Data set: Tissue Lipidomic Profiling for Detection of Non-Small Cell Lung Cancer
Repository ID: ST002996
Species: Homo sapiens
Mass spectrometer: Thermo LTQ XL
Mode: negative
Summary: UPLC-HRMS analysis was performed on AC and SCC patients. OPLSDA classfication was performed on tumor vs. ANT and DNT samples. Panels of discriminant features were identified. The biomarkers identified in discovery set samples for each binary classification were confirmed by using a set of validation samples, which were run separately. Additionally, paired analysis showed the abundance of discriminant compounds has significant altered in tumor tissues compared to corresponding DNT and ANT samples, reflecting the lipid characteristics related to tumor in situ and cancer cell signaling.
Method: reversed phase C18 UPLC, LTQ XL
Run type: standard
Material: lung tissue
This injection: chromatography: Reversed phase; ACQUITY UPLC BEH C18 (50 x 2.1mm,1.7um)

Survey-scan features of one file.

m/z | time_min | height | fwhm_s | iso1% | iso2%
242.0680 | 7.74 | 3.6e4 | 12 | - | -
253.0729 | 7.74 | 3.4e4 | 53 | - | -
230.0565 | 7.74 | 3.4e4 | 23 | - | -
247.9212 | 7.74 | 2.2e4 | 9 | - | -
278.0930 | 7.76 | 3.5e4 | 110 | - | -
187.0411 | 7.76 | 3.0e4 | 26 | - | -
328.0666 | 7.76 | 2.8e4 | 16 | - | -
216.0408 | 7.76 | 2.7e4 | 6 | - | -
260.0577 | 7.78 | 3.9e4 | 60 | - | -
178.0248 | 7.78 | 3.8e4 | 50 | - | -
150.0661 | 7.78 | 3.4e4 | 25 | - | -
117.0543 | 7.78 | 2.5e4 | 14 | - | -
111.0074 | 7.80 | 4.3e4 | 255 | - | -
177.0185 | 7.80 | 3.6e4 | 65 | - | -
201.0298 | 7.80 | 3.6e4 | 9 | - | -
442.1201 | 7.80 | 2.0e4 | 9 | - | -
168.0656 | 7.82 | 3.7e4 | 49 | - | -
304.0552 | 7.82 | 2.9e4 | 16 | - | -
265.0732 | 7.82 | 2.4e4 | 9 | - | -
218.0565 | 7.82 | 2.1e4 | 9 | - | -
285.2071 | 7.82 | 2.1e4 | 8 | - | -
219.0669 | 7.84 | 4.0e4 | 32 | - | -
134.0235 | 7.84 | 3.3e4 | 12 | - | -
203.0456 | 7.84 | 3.1e4 | 13 | - | -
179.0452 | 7.84 | 2.6e4 | 8 | - | -
219.0514 | 7.84 | 2.3e4 | 11 | - | -
119.9456 | 7.86 | 4.3e4 | 15 | - | -
240.0314 | 7.86 | 3.5e4 | 11 | - | -
141.0738 | 7.86 | 2.9e4 | 22 | - | -
196.0438 | 7.86 | 2.9e4 | 35 | - | -
195.0499 | 7.86 | 2.8e4 | 5 | - | -
240.0887 | 7.86 | 2.7e4 | 8 | - | -
248.9534 | 7.86 | 2.3e4 | 8 | - | -
141.0446 | 7.88 | 4.9e4 | 102 | - | -
152.0454 | 7.88 | 3.1e4 | 27 | - | -
214.1443 | 7.88 | 2.7e4 | 12 | - | -
296.0500 | 7.88 | 2.6e4 | 11 | - | -
145.0224 | 7.88 | 2.5e4 | 18 | - | -
221.0575 | 7.90 | 4.7e4 | 181 | - | -
293.0500 | 7.90 | 3.4e4 | 65 | - | -
182.0544 | 7.90 | 3.3e4 | 7 | - | -
160.0393 | 7.90 | 2.5e4 | 16 | - | -
209.0825 | 7.92 | 4.4e4 | 156 | - | -
228.0410 | 7.92 | 3.1e4 | 13 | - | -
240.0523 | 7.92 | 3.0e4 | 16 | - | -
352.7077 | 7.92 | 2.9e4 | 11 | - | -
131.0238 | 7.93 | 3.4e4 | 12 | - | -
319.0660 | 7.93 | 2.8e4 | 29 | - | -
176.0344 | 7.93 | 2.5e4 | 11 | - | -
343.0661 | 7.93 | 2.5e4 | 23 | - | -
315.0714 | 7.95 | 4.0e4 | 105 | - | -
187.0141 | 7.95 | 2.9e4 | 7 | - | -
127.0136 | 7.95 | 2.8e4 | 19 | - | -
142.0228 | 7.97 | 3.3e4 | 23 | - | -
204.0297 | 7.97 | 3.3e4 | 41 | - | -
199.0505 | 7.97 | 3.1e4 | 9 | - | -
238.0618 | 7.97 | 2.6e4 | 13 | - | -
248.9732 | 7.99 | 3.8e4 | 34 | - | -
169.0227 | 7.99 | 3.3e4 | 50 | - | -
320.9626 | 7.99 | 3.2e4 | 32 | - | -
129.0445 | 8.01 | 2.9e4 | 22 | - | -
152.0634 | 8.01 | 2.5e4 | 20 | - | -
214.0727 | 8.03 | 3.8e4 | 14 | - | -
259.0736 | 8.03 | 3.3e4 | 13 | - | -
228.1599 | 8.03 | 3.0e4 | 8 | - | -
240.0316 | 8.03 | 3.0e4 | 5 | - | -
119.0335 | 8.03 | 2.4e4 | 11 | - | -
298.0558 | 8.05 | 2.8e4 | 15 | - | -
261.0530 | 8.05 | 2.5e4 | 7 | - | -
199.0971 | 8.05 | 2.2e4 | 14 | - | -
409.0966 | 8.07 | 5.0e4 | 94 | - | -
275.0689 | 8.07 | 3.8e4 | 41 | - | -
167.9024 | 8.09 | 2.9e4 | 11 | - | -
373.1416 | 8.09 | 2.7e4 | 15 | - | -
265.0548 | 8.09 | 2.5e4 | 12 | - | -
310.9312 | 8.09 | 2.5e4 | 12 | - | -
316.9481 | 8.09 | 2.3e4 | 13 | - | -
151.0389 | 8.11 | 4.3e4 | 98 | - | -
173.0711 | 8.11 | 3.7e4 | 41 | - | -
218.9055 | 8.11 | 3.7e4 | 9 | - | -
219.0306 | 8.11 | 3.1e4 | 15 | - | -
255.0721 | 8.11 | 2.3e4 | 13 | - | -
205.9181 | 8.13 | 4.1e4 | 20 | - | -
212.8811 | 8.13 | 3.0e4 | 20 | - | -
209.0172 | 8.13 | 2.9e4 | 19 | - | -
122.0315 | 8.13 | 2.4e4 | 11 | - | -
140.0341 | 8.15 | 3.7e4 | 50 | - | -
667.0625 | 8.15 | 3.6e4 | 11 | - | -
282.0343 | 8.15 | 3.1e4 | 25 | - | -
176.8251 | 8.15 | 3.0e4 | 19 | - | -
125.8990 | 8.17 | 4.4e4 | 38 | - | -
221.7999 | 8.17 | 3.5e4 | 43 | - | -
822.5311 | 8.17 | 3.3e4 | 21 | - | -
144.9223 | 8.17 | 3.1e4 | 11 | - | -
206.0712 | 8.17 | 2.6e4 | 8 | - | -
145.0225 | 8.17 | 2.6e4 | 8 | - | -
195.0500 | 8.17 | 2.4e4 | 9 | - | -
233.0573 | 8.19 | 3.6e4 | 32 | - | -
304.0552 | 8.19 | 3.6e4 | 12 | - | -
271.0740 | 8.19 | 3.5e4 | 22 | - | -
